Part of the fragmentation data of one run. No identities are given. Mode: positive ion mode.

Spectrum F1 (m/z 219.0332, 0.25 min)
-----
130.088,64%
131.095,76%
143.991,75%
150.012,58%
151.015,100%
151.950,75%
171.010,66%
175.012,64%
175.041,63%
176.022,85%
176.976,90%
177.060,69%
182.962,76%
185.027,68%
185.997,90%
195.963,68%
198.943,59%
205.895,86%
-----

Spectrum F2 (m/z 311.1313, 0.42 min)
-----
120.081,47%
130.049,89%
139.036,42%
160.130,40%
161.108,73%
172.852,45%
182.090,54%
199.149,45%
208.022,39%
219.016,41%
220.107,55%
230.042,55%
269.247,49%
269.283,48%
292.131,59%
293.088,51%
309.200,49%
311.129,100%
-----

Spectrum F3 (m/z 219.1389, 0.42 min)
-----
109.085,29%
123.045,31%
124.955,31%
131.006,31%
132.104,35%
141.019,27%
149.018,27%
157.100,33%
158.056,29%
159.087,29%
169.043,29%
171.148,24%
173.132,31%
176.125,35%
184.102,39%
200.992,26%
204.091,29%
217.104,100%
-----

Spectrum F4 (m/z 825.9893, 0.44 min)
-----
247.944,72%
263.909,62%
272.930,59%
296.984,100%
321.923,62%
327.989,66%
334.996,90%
337.906,62%
469.947,72%
507.916,69%
511.020,84%
538.193,57%
561.930,61%
606.904,72%
669.950,75%
702.557,82%
740.767,56%
774.874,66%
-----

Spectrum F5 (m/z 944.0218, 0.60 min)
-----
263.030,76%
432.733,66%
466.219,88%
493.334,20%
616.774,71%
641.103,78%
677.974,83%
681.908,100%
740.665,49%
770.753,85%
777.813,63%
789.865,56%
827.954,76%
846.571,100%
881.060,68%
-----

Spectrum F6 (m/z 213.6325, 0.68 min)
-----
108.998,58%
125.040,35%
135.127,66%
142.983,51%
145.829,8%
151.040,60%
153.051,25%
174.994,100%
188.984,44%
195.128,60%
195.957,46%
211.183,68%
-----

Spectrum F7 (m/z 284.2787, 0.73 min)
-----
111.119,55%
120.026,84%
146.953,67%
177.114,88%
193.957,100%
226.947,83%
227.088,88%
235.996,93%
247.140,66%
251.091,69%
259.066,64%
262.969,84%
265.255,72%
266.261,78%
267.034,57%
267.265,59%
268.158,83%
282.141,83%
-----

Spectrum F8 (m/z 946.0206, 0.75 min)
-----
249.052,23%
393.943,19%
442.751,13%
444.906,23%
579.899,9%
634.855,5%
661.432,14%
696.867,7%
715.061,19%
737.176,13%
742.009,18%
777.064,11%
843.788,5%
852.156,13%
917.787,24%
943.997,100%
-----

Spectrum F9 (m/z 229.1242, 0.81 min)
-----
96.937,53%
115.057,58%
116.076,50%
118.086,76%
128.987,56%
133.950,53%
139.008,45%
148.029,42%
149.013,42%
182.978,43%
183.119,100%
184.116,44%
185.989,41%
211.061,43%
212.054,54%
223.111,51%
227.121,49%
227.154,49%
-----

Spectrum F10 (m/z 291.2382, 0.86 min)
-----
85.876,17%
134.067,16%
142.125,18%
143.126,13%
146.120,16%
149.021,13%
157.103,20%
159.080,12%
160.134,100%
161.138,12%
230.997,12%
231.073,11%
233.004,13%
248.098,14%
251.098,14%
273.220,13%
274.217,11%
289.213,13%
-----

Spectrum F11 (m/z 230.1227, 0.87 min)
-----
109.102,20%
118.089,27%
118.977,24%
155.025,15%
158.962,18%
179.975,30%
183.113,100%
184.116,18%
190.969,7%
228.232,10%
-----

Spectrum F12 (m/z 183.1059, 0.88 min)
-----
80.869,67%
109.060,47%
114.959,48%
115.057,60%
123.038,73%
125.035,90%
125.061,73%
129.954,55%
136.070,58%
139.034,62%
139.960,64%
141.961,100%
144.061,62%
153.059,68%
159.967,51%
164.042,41%
167.105,51%
181.128,51%
-----

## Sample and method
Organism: Homo sapiens
Mass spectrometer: maXis
Study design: Skin swabs from many body sites of two healthy volunteers were analysed by LC-MS/MS to map the molecular composition of the skin surface in 3D. Beauty products used by the subjects and blanks are also included.
Sample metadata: material: skin swab; extract: ethanol-water (1:1); method: electrospray ionization (positive), C18 reverse phase, maXis Impact; clinical group: healthy
Data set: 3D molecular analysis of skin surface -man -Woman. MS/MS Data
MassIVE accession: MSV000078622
